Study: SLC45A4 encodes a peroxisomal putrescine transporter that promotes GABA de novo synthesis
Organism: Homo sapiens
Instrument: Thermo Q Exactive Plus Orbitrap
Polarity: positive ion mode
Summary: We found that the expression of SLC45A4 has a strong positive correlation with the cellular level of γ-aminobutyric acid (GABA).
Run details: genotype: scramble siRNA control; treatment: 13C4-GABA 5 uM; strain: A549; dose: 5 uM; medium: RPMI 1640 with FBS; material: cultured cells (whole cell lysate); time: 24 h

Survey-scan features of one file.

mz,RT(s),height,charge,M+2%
256.964,168,9.0e4,-,-
251.046,168,4.0e4,-,-
124.024,169,2.3e5,-,-
244.263,170,3.1e4,-,-
132.987,171,3.2e4,-,-
247.154,171,3.2e4,-,-
249.999,172,5.7e4,-,-
268.103,173,7.9e4,-,-
262.164,173,3.6e4,-,-
279.919,174,6.2e4,-,-
333.152,174,5.3e4,-,-
341.991,174,4.4e4,-,-
168.025,174,4.1e4,-,-
116.986,174,4.1e4,-,-
214.953,174,3.3e4,-,-
324.216,174,3.2e4,-,-
224.979,174,1.8e5,-,-
168.052,174,3.9e4,-,-
436.341,175,9.4e4,-,-
336.310,175,5.0e4,-,-
552.909,175,4.2e4,-,-
555.907,175,4.0e4,-,-
213.159,175,5.5e4,-,-
193.002,175,3.2e4,-,-
186.043,175,4.0e4,-,-
132.089,175,3.1e4,-,-
182.009,176,3.3e4,-,-
159.028,176,3.2e4,-,-
537.877,176,9.3e4,-,-
215.157,176,3.4e4,-,-
571.931,177,1.0e5,-,-
213.970,177,5.0e4,-,-
137.046,178,1.7e5,-,-
98.072,178,4.1e4,-,-
159.015,178,4.4e4,-,-
325.019,179,4.0e4,-,-
292.284,179,3.8e4,-,-
225.072,179,2.0e5,-,-
208.075,179,3.5e4,-,-
237.978,180,3.3e4,-,-
196.154,180,2.1e5,-,-
238.943,180,4.6e4,-,-
282.013,181,8.3e4,-,-
240.002,181,4.1e4,-,-
280.953,182,9.3e4,-,-
337.983,182,3.2e4,-,-
142.035,182,1.2e5,-,-
175.001,182,1.2e5,-,-
282.932,182,4.5e4,-,-
116.107,183,1.4e5,-,-
142.976,183,4.1e4,-,-
281.029,183,8.8e4,-,-
197.992,183,3.9e4,-,-
190.050,183,4.7e4,-,-
184.045,184,2.2e5,-,-
202.056,184,5.7e4,-,-
167.055,184,5.1e4,-,-
440.002,184,3.4e4,-,-
239.018,185,8.7e4,-,-
172.094,185,3.9e4,-,-
225.029,186,1.8e5,-,-
238.937,186,7.3e4,-,-
314.922,186,4.0e4,-,-
256.984,187,4.9e4,-,-
355.949,187,3.9e4,-,-
238.987,187,5.3e4,-,-
272.962,187,3.9e4,-,-
214.892,187,3.6e4,-,-
316.952,187,3.2e4,-,-
197.960,187,2.3e5,-,-
199.957,187,7.3e4,-,-
331.904,187,5.9e4,-,-
298.994,188,1.0e5,-,-
333.901,188,3.7e4,-,-
156.934,188,3.4e4,-,-
314.972,188,2.0e5,-,-
231.874,188,1.1e5,-,-
316.969,188,6.1e4,-,-
192.845,188,5.9e4,-,-
297.935,188,4.1e4,-,-
173.916,189,2.4e5,-,-
216.939,189,1.8e5,-,-
233.871,189,9.5e4,-,-
190.848,189,5.4e4,-,-
307.860,189,5.1e4,-,-
214.180,189,3.4e4,-,-
235.868,189,3.2e4,-,-
222.112,189,3.2e4,-,-
300.992,189,3.1e4,-,-
214.942,189,2.5e5,-,-
290.928,189,1.7e5,1,57
175.913,189,1.6e5,-,-
273.946,189,9.1e4,-,-
326.839,189,7.4e4,-,-
324.842,189,5.3e4,-,-
309.857,189,4.7e4,-,-
157.938,189,3.3e4,-,-
177.910,189,3.2e4,-,-
310.862,189,6.3e4,-,-
274.951,189,5.6e4,-,-
266.884,189,5.6e4,-,-
82.945,189,4.9e4,-,-
268.880,189,4.6e4,-,-
339.344,189,4.4e4,-,-
320.341,189,3.7e4,-,-
276.948,189,3.7e4,-,-
358.200,189,3.5e4,-,-
328.836,189,3.5e4,-,-
312.859,189,3.3e4,-,-
168.960,190,2.8e5,-,-
115.957,190,1.7e5,-,-
80.948,190,1.2e5,-,-
198.965,190,7.7e4,-,-
252.903,190,4.5e4,-,-
308.865,190,4.4e4,-,-
271.092,190,3.9e4,-,-
172.955,190,3.4e4,-,-
250.906,190,3.4e4,-,-
200.962,190,6.9e4,-,-
174.957,190,4.1e4,-,-
716.022,190,3.6e4,-,-
718.020,190,4.7e4,-,-
293.929,190,3.5e4,-,-
720.017,190,3.2e4,-,-
247.092,191,3.2e4,-,-
200.008,191,2.0e5,-,-
309.282,192,3.1e4,-,-
186.971,192,4.9e4,-,-
121.148,195,5.0e4,-,-
154.645,196,8.1e4,-,-
179.040,196,6.7e4,-,-
259.103,196,3.3e4,-,-
287.043,196,3.7e4,-,-
707.074,197,1.1e5,-,-
446.053,197,6.3e4,-,-
714.062,197,1.1e5,-,-
340.046,198,1.9e5,-,-
336.052,198,1.2e5,-,-
283.049,198,3.6e4,-,-
719.056,198,2.0e5,-,-
285.046,198,6.8e4,-,-
721.053,198,6.2e4,-,-
444.056,198,5.3e4,-,-
552.059,198,4.4e4,-,-
338.049,199,2.5e5,-,-
342.043,199,8.2e4,-,-
391.053,199,4.5e4,-,-
448.050,199,4.0e4,-,-
554.056,199,3.7e4,-,-
177.043,199,6.1e4,-,-
710.069,199,4.9e4,-,-
393.050,199,4.2e4,-,-
132.102,200,1.2e5,-,-
553.057,201,4.5e4,-,-
216.097,202,4.2e4,-,-
194.009,209,1.2e5,-,-
188.968,210,3.3e4,-,-
176.991,211,4.1e4,-,-
170.993,211,3.1e4,-,-
154.980,211,6.7e4,-,-
552.909,211,3.6e4,-,-
174.994,212,1.2e5,-,-
196.007,212,9.8e4,-,-
117.955,212,5.3e4,-,-
152.983,213,7.9e4,-,-
132.984,213,6.1e4,-,-
211.984,214,1.7e5,-,-
180.950,214,3.9e4,-,-
273.167,215,6.6e4,-,-
716.023,215,3.8e4,-,-
213.981,215,3.7e4,-,-
90.055,215,3.2e4,-,-
209.987,216,2.5e5,-,-
128.933,216,3.1e4,-,-
170.957,217,1.8e5,-,-
293.930,217,3.2e4,-,-
157.938,217,3.1e4,-,-
292.925,217,9.3e4,-,-
216.945,217,4.8e4,-,-
174.010,217,4.6e4,-,-
252.903,217,4.0e4,-,-
276.948,217,3.8e4,-,-
250.906,217,3.4e4,-,-
291.933,217,3.3e4,-,-
203.091,218,5.1e4,-,-
310.862,218,5.0e4,-,-
305.906,218,3.1e4,-,-
308.865,218,3.5e4,-,-
200.962,219,5.6e4,-,-
221.900,219,5.0e4,-,-
223.897,219,3.5e4,-,-
532.160,219,3.2e4,-,-
206.965,219,3.1e4,-,-
338.341,219,1.7e5,-,-
290.928,219,1.5e5,-,-
175.913,219,1.4e5,-,-
198.965,219,7.4e4,-,-
266.884,219,6.5e4,-,-
268.880,219,5.8e4,-,-
208.169,219,5.1e4,-,-
